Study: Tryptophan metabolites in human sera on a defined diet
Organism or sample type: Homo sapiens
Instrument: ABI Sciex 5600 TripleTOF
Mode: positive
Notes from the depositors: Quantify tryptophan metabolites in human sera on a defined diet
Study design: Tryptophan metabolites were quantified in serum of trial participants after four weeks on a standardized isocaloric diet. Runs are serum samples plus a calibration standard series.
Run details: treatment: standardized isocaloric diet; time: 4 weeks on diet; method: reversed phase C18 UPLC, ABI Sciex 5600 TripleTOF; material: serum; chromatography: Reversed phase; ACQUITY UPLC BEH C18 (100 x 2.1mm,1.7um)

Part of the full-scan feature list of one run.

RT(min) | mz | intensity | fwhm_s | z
19.13 | 320.233 | 1.4e2 | 9 | -
19.13 | 179.161 | 1.4e2 | 18 | -
19.13 | 95.092 | 1.1e2 | 16 | -
19.13 | 345.252 | 9.4e1 | 21 | -
19.13 | 203.074 | 7.2e1 | 23 | -
19.17 | 126.971 | 1.7e2 | 34 | -
19.17 | 423.817 | 1.6e2 | 25 | -
19.17 | 90.514 | 8.2e1 | 32 | -
19.17 | 125.105 | 8.1e1 | 32 | -
19.17 | 215.148 | 8.0e1 | 55 | -
19.17 | 416.835 | 7.6e1 | 28 | -
19.17 | 97.961 | 7.1e1 | 18 | -
19.17 | 363.222 | 7.0e1 | 30 | -
19.17 | 137.976 | 6.7e1 | 23 | -
19.17 | 361.315 | 6.5e1 | 11 | -
19.17 | 255.223 | 6.2e1 | 11 | -
19.17 | 163.091 | 5.8e1 | 48 | -
19.17 | 183.122 | 5.1e1 | 28 | -
19.17 | 221.176 | 5.1e1 | 21 | -
19.17 | 197.099 | 4.7e1 | 23 | -
19.17 | 322.248 | 4.6e1 | 18 | -
19.21 | 279.124 | 7.5e1 | 14 | -
19.21 | 207.159 | 3.9e1 | 18 | -
19.21 | 111.125 | 2.8e1 | 14 | -
19.24 | 97.072 | 4.4e1 | 18 | -
19.28 | 283.208 | 1.0e2 | 28 | -
19.28 | 140.081 | 1.0e2 | 16 | -
19.28 | 194.136 | 8.2e1 | 18 | -
19.28 | 171.116 | 7.7e1 | 18 | -
19.28 | 301.176 | 6.1e1 | 23 | -
19.32 | 157.098 | 3.2e1 | 21 | -
19.40 | 132.015 | 2.8e2 | 18 | -
19.40 | 145.048 | 1.2e2 | 23 | -
19.40 | 161.027 | 9.5e1 | 18 | -
19.40 | 234.114 | 7.0e1 | 30 | -
19.40 | 122.030 | 5.1e1 | 16 | -
19.40 | 192.960 | 4.4e1 | 23 | -
19.40 | 81.057 | 3.9e1 | 14 | -
19.40 | 62.986 | 3.8e1 | 25 | -
19.40 | 119.097 | 3.3e1 | 28 | -
19.40 | 101.067 | 3.0e1 | 14 | -
19.40 | 106.013 | 2.8e1 | 14 | -
19.40 | 111.053 | 2.8e1 | 14 | -
19.40 | 111.976 | 2.7e1 | 18 | -
19.40 | 120.033 | 2.4e1 | 18 | -
19.44 | 158.017 | 3.5e2 | 16 | -
19.44 | 129.064 | 1.8e2 | 9 | -
19.44 | 158.169 | 1.6e2 | 16 | -
19.44 | 241.277 | 1.1e2 | 60 | -
19.44 | 81.944 | 9.7e1 | 11 | -
19.44 | 189.073 | 7.4e1 | 12 | -
19.44 | 88.987 | 5.1e1 | 18 | -
19.47 | 126.976 | 1.7e2 | 21 | -
19.47 | 143.120 | 3.4e1 | 37 | -
19.63 | 91.020 | 3.4e1 | 18 | -
19.67 | 180.010 | 1.1e2 | 14 | -
19.67 | 199.128 | 4.8e1 | 23 | -
19.70 | 98.456 | 1.7e1 | 21 | -
19.74 | 131.941 | 3.0e2 | 16 | -
19.74 | 122.974 | 2.3e2 | 18 | -
19.74 | 166.974 | 1.9e2 | 18 | -
19.74 | 158.169 | 1.9e2 | 18 | -
19.74 | 155.015 | 1.9e2 | 14 | -
19.74 | 197.934 | 1.6e2 | 14 | -
19.74 | 148.991 | 1.4e2 | 16 | -
19.74 | 88.020 | 1.1e2 | 9 | -
19.74 | 95.960 | 7.4e1 | 16 | -
19.78 | 140.084 | 4.4e1 | 21 | -
19.78 | 223.192 | 2.4e1 | 16 | -
19.82 | 126.971 | 5.7e2 | 11 | -
19.82 | 275.921 | 4.8e2 | 9 | -
19.82 | 87.951 | 4.1e2 | 11 | -
19.82 | 115.950 | 3.1e2 | 11 | -
19.82 | 141.082 | 1.7e2 | 11 | -
19.82 | 103.964 | 1.5e2 | 11 | -
19.82 | 144.995 | 8.7e1 | 9 | -
19.90 | 279.125 | 1.6e2 | 14 | -
